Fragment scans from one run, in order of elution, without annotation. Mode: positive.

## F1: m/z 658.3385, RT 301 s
over 30% at m/z 177.100,133.077,89.054.
10 to 30% at m/z 221.123,188.090,166.079,155.088,146.084,144.067,124.072,102.061.
up to 10% at m/z 265.146,232.114,210.102,199.112,178.104,175.085,168.096,134.081,131.062,117.083,87.039,80.049,73.024.

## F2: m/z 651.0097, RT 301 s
over 30% at m/z 177.100,133.077,89.054.
10 to 30% at m/z 155.089,146.084,124.072,102.061,87.039,80.050,73.024.
up to 10% at m/z 221.123,188.090,178.103,175.084,166.079,144.067,134.080,131.062,111.065.

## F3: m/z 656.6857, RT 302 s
over 30% at m/z 177.100,133.077,89.054.
10 to 30% at m/z 221.123,166.078,146.084,144.067,124.072,102.061,87.039.
up to 10% at m/z 210.102,188.090,178.103,175.084,168.095,155.089,134.080,131.061,117.083,80.050,73.024.

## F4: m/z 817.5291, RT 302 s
over 30% at m/z 373.250,355.240.
10 to 30% at m/z 374.253,356.244.
up to 10% at m/z 337.231.

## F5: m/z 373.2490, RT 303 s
over 30% at m/z 355.240,213.150.
10 to 30% at m/z 356.243,247.153,227.165,199.135,185.120,173.121,171.106,161.122,159.106,157.091,147.107,145.092,133.093,119.078,107.079,105.063.
up to 10% at m/z 337.231,313.196,261.168,259.153,245.137,241.179,227.128,215.165,211.134,201.151,187.136,175.137,143.076,135.108,131.077,121.093,95.080,93.064.

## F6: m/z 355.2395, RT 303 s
over 30% at m/z 355.240,213.150.
10 to 30% at m/z 241.179,227.164,199.135,187.136,185.120,173.121,171.106,161.122,159.107,157.091,147.108,145.092,143.076,135.108,133.092,131.077,121.093,119.078,107.079,105.063,93.064.
up to 10% at m/z 337.230,261.168,247.153,245.137,215.166,211.134,207.124,201.151,193.110,175.137,149.087,109.094,95.080.

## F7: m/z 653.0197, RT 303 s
over 30% at m/z 177.101,133.077,124.073,102.061,89.054.
10 to 30% at m/z 155.089,146.084,144.067,87.039,80.050.
up to 10% at m/z 221.124,199.112,175.086,166.079,134.081,131.062,117.083,103.033,73.024.

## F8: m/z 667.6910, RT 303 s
over 30% at m/z 177.101,133.077,124.072,102.061,89.054.
10 to 30% at m/z 155.089,146.084,87.039,80.050.
up to 10% at m/z 261.094,221.124,188.091,178.104,175.085,166.079,144.068,134.081,131.062,117.084,73.024.

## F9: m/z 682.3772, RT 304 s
over 30% at m/z 177.103,133.079,89.056.
10 to 30% at m/z 155.091,146.086,144.070,124.075,102.063,87.040,80.051,73.025.
up to 10% at m/z 221.127,188.093,175.087,168.099,166.081,134.082,131.064,117.085.

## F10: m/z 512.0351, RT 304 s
over 30% at m/z 177.103,133.079,102.063,89.056,73.025.
10 to 30% at m/z 146.086,124.074,87.040,80.051.
up to 10% at m/z 221.127,155.091,144.070,134.082,131.063,117.085,90.059.

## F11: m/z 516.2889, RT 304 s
over 30% at m/z 177.103,133.079,124.074,102.062,89.055.
10 to 30% at m/z 146.086,144.069,87.040,80.051,73.025.
up to 10% at m/z 481.238,437.213,393.190,349.165,221.127,168.098,166.081,155.091,134.082,131.063,90.059.

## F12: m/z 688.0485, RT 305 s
over 30% at m/z 177.103,133.079,89.056.
10 to 30% at m/z 221.126,166.082,155.091,146.086,144.070,124.075,102.062,87.040.
up to 10% at m/z 393.190,265.151,210.106,199.115,188.094,178.107,175.087,168.098,134.082,131.063,117.085,103.034,80.051,73.025.

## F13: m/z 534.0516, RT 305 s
over 30% at m/z 177.105,133.081,124.076,102.064,89.057.
10 to 30% at m/z 146.088,87.041,80.052,73.026.
up to 10% at m/z 221.129,155.093,144.071,134.084,131.064,117.086.

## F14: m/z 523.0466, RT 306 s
over 30% at m/z 177.105,133.081,124.076,102.064,89.057.
10 to 30% at m/z 146.088,87.041,80.052,73.026.
up to 10% at m/z 337.141,249.112,221.130,155.093,144.070,134.084,131.065,111.068,90.059.

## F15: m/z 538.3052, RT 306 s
over 30% at m/z 177.105,133.081,102.064,89.057.
10 to 30% at m/z 146.088,144.071,124.076,87.041,80.052,73.026.
up to 10% at m/z 525.266,481.242,437.218,393.193,349.169,221.129,168.100,166.082,155.093,134.084,131.064.

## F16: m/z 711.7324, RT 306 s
over 30% at m/z 177.105,133.081,89.056.
10 to 30% at m/z 221.129,166.083,155.093,146.088,144.071,124.076,102.064,87.041.
up to 10% at m/z 199.117,188.095,178.108,175.088,168.100,134.084,131.065,117.087,80.052,73.026.

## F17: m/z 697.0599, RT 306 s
over 30% at m/z 177.105,133.081,89.057.
10 to 30% at m/z 221.130,166.084,146.087,144.071,124.075,102.064,87.041.
up to 10% at m/z 199.118,188.095,168.100,155.093,134.084,131.065,117.086,113.056,80.052,73.026.

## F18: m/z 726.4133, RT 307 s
over 30% at m/z 177.106,133.081,89.057.
10 to 30% at m/z 221.131,166.084,155.093,146.088,144.072,124.076,102.064,87.041.
up to 10% at m/z 188.096,178.109,175.090,134.085,131.066,117.087,80.053,73.026.

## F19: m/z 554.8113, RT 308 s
over 30% at m/z 177.106,133.081,124.076,102.064,89.057.
10 to 30% at m/z 146.088,87.042,80.052,73.026.
up to 10% at m/z 221.130,155.094,144.072,134.085,131.065,117.087.

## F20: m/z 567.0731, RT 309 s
over 30% at m/z 177.106,133.081,124.076,102.064,89.057.
10 to 30% at m/z 146.089,87.041,80.052,73.026.
up to 10% at m/z 221.130,166.084,155.093,144.071,134.084,131.065,117.087,111.069,90.060.

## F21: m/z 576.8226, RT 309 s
over 30% at m/z 177.105,133.081,124.076,102.064,89.057.
10 to 30% at m/z 146.088,87.041,80.052,73.026.
up to 10% at m/z 221.130,166.084,155.093,144.072,134.084,131.065,117.087,111.069.

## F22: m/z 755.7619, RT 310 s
over 30% at m/z 177.105,133.081,89.057.
10 to 30% at m/z 221.130,166.083,155.094,146.088,144.072,124.076,102.064,87.041.
up to 10% at m/z 199.119,188.096,175.090,168.100,134.085,131.065,117.086,111.070,80.052,73.026.

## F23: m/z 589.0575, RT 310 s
over 30% at m/z 177.097,133.075,124.070,102.059,89.053.
10 to 30% at m/z 146.081,87.037,80.048,73.023.
up to 10% at m/z 465.185,464.180,221.120,166.076,155.086,144.065,134.078,131.059,117.081.

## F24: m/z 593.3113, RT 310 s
over 30% at m/z 177.097,133.075,124.070,102.059,89.053.
10 to 30% at m/z 221.120,146.082,144.065,87.037,80.048,73.023.
up to 10% at m/z 569.267,525.244,481.222,437.200,393.175,188.088,175.081,168.093,166.076,155.086,134.078,131.059,117.082.

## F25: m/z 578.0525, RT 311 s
over 30% at m/z 177.097,133.075,124.070,102.059,89.053.
10 to 30% at m/z 146.082,87.037,80.048,73.023.
up to 10% at m/z 221.120,175.081,155.086,144.065,134.078,131.059,117.081,111.063.

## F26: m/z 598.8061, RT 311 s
over 30% at m/z 177.097,133.075,124.070,102.059,89.053.
10 to 30% at m/z 146.082,87.037,80.048,73.023.
up to 10% at m/z 221.119,175.082,168.093,166.076,155.086,144.065,134.078,131.059,117.081,111.064.

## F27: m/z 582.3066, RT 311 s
over 30% at m/z 177.097,133.075,124.070,102.059,89.053.
10 to 30% at m/z 221.119,146.082,87.037,80.048,73.023.
up to 10% at m/z 569.269,525.242,437.197,393.177,178.101,175.081,166.075,155.086,144.064,134.078,131.059,117.081,111.064,103.031.

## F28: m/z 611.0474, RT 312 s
over 30% at m/z 177.091,133.070,124.066,102.056,89.050.
10 to 30% at m/z 155.081,146.076,87.034,80.046,73.020.
up to 10% at m/z 221.112,175.075,168.087,166.070,144.060,134.073,131.055,117.077.

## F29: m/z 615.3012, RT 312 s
over 30% at m/z 177.091,133.070,124.066,89.050.
10 to 30% at m/z 221.112,166.070,155.080,146.077,144.060,102.056,87.034,80.046,73.020.
up to 10% at m/z 613.267,569.247,525.224,481.204,437.184,393.162,188.081,178.094,175.075,168.087,134.074,131.055,117.077.

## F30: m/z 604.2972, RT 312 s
over 30% at m/z 177.091,133.070,124.066,89.050.
10 to 30% at m/z 180.081,166.069,146.077,144.059,102.056,87.034,80.045,73.020.
up to 10% at m/z 437.182,305.116,303.133,287.107,221.112,188.080,175.075,168.087,155.080,134.073,131.055,117.077,103.027.

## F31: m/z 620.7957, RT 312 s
over 30% at m/z 177.091,133.070,124.066,102.056,89.050.
10 to 30% at m/z 155.080,146.077,87.034,80.046,73.020.
up to 10% at m/z 221.112,175.075,168.087,166.070,144.060,134.073,131.055,117.077,111.060.

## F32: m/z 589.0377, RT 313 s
over 30% at m/z 177.091,133.070,102.056,89.050.
10 to 30% at m/z 465.170,464.162,343.125,146.076,124.066,87.035,80.045,73.020.
up to 10% at m/z 466.172,421.185,406.165,393.161,348.167,221.111,188.081,180.079,166.068,155.081,144.060,134.073,131.055,117.077.

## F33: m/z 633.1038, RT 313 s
over 30% at m/z 177.104,133.080,124.075,102.063,89.056.
10 to 30% at m/z 155.092,146.087,87.040,80.051,73.026.
up to 10% at m/z 221.128,175.088,168.099,166.082,144.070,134.083,131.064,117.086.

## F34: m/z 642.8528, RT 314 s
over 30% at m/z 177.104,133.080,124.075,102.063,89.056.
10 to 30% at m/z 155.092,146.087,87.040,80.051,73.026.
up to 10% at m/z 221.128,175.088,168.099,166.082,144.070,134.083,131.064,117.086.

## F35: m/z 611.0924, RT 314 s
over 30% at m/z 177.104,166.079,133.080,124.075,102.063,89.056.
10 to 30% at m/z 180.093,167.081,148.068,146.087,144.070,87.041,80.052,73.026.
up to 10% at m/z 303.155,292.160,291.156,273.147,221.128,181.096,175.086,168.098,155.091,149.072,134.084,131.064,117.085,111.068,90.060.

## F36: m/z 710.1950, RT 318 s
over 30% at m/z 177.116,133.089,124.083,102.070,89.062.
10 to 30% at m/z 155.102,146.097,87.046,80.057,73.031.
up to 10% at m/z 221.143,175.100,168.111,144.080,134.092,131.073,117.094.

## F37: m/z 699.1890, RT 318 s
over 30% at m/z 177.116,133.089,124.084,102.070,89.062.
10 to 30% at m/z 155.102,146.097,87.047,80.057,73.030.
up to 10% at m/z 221.143,175.100,168.110,134.092,131.073,117.094.

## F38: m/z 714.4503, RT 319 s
over 30% at m/z 177.116,133.089,124.083,89.062.
10 to 30% at m/z 221.143,155.102,146.097,144.080,102.070,87.046,80.057,73.031.
up to 10% at m/z 178.119,175.100,168.111,166.094,134.092,131.073,117.093.

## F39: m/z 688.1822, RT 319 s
over 30% at m/z 177.116,133.089,124.083,102.070,89.062.
10 to 30% at m/z 155.102,146.097,87.046,80.057,73.031.
up to 10% at m/z 221.143,175.101,168.111,144.080,134.092,131.073,117.094.

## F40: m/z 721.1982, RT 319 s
over 30% at m/z 177.116,133.089,124.083,102.070,89.062.
10 to 30% at m/z 155.102,146.097,87.046,80.057,73.031.
up to 10% at m/z 221.143,175.100,168.111,134.092,131.073,117.094,113.063.

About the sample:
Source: Homo sapiens
Instrument: maXis
Preparation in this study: Dry fecal swabs extracted with 90% ethanol, resuspended in 50% methanol; internal standards sulfonamides; C18 reverse-phase UHPLC, Bruker maXis Impact HD, positive ESI.
Method: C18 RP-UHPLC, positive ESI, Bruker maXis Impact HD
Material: feces (swab extract)
Extract: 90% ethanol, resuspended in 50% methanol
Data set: feeding study
Keywords: human, fecal, swab wash test
MassIVE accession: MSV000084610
